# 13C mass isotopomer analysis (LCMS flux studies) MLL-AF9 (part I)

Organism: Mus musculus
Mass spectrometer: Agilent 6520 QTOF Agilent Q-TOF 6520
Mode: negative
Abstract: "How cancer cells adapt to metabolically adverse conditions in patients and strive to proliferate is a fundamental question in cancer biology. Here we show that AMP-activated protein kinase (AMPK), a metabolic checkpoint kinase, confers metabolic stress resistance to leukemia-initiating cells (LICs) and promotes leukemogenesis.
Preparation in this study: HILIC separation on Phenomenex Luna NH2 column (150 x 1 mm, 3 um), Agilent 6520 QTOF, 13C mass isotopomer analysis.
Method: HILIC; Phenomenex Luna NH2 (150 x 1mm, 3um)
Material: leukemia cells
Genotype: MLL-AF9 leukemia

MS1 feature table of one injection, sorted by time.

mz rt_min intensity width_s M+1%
445.133 6.73 2.0e3 14 -
525.141 6.73 1.7e3 48 -
199.169 6.73 1.4e3 92 -
323.073 6.73 1.2e3 104 -
207.068 6.76 4.9e3 329 -
146.081 6.76 1.4e3 45 -
130.992 6.76 1.4e3 99 -
172.097 6.78 3.1e3 10 -
305.052 6.78 1.7e3 12 -
345.091 6.80 2.1e3 7 -
304.057 6.80 1.3e3 29 -
327.030 6.81 2.6e3 49 -
869.565 6.81 1.2e3 17 -
826.545 6.83 1.9e3 13 -
943.509 6.85 1.3e3 43 -
631.505 6.86 1.7e3 85 -
389.302 6.86 1.4e3 10 -
390.824 6.88 1.9e3 22 -
866.564 6.88 1.6e3 20 -
197.082 6.90 1.5e3 7 -
121.029 6.91 3.2e3 15 -
911.565 6.93 3.2e3 127 -
390.829 6.93 1.9e3 24 -
631.511 6.93 1.4e3 5 -
197.079 6.93 1.4e3 11 -
843.580 6.95 4.8e3 77 -
321.075 6.95 2.0e3 18 32
345.101 6.95 1.9e3 8 -
750.555 6.96 1.6e3 42 -
193.053 6.96 1.3e3 14 -
249.031 6.98 4.0e3 16 -
893.501 6.98 1.6e3 23 59
261.056 6.98 1.4e3 9 -
845.568 7.00 2.6e3 124 -
840.551 7.00 2.2e3 102 -
407.158 7.00 1.6e3 28 -
275.103 7.01 1.9e3 10 -
129.091 7.01 1.5e3 76 -
774.510 7.01 1.2e3 14 -
466.164 7.03 2.3e3 14 -
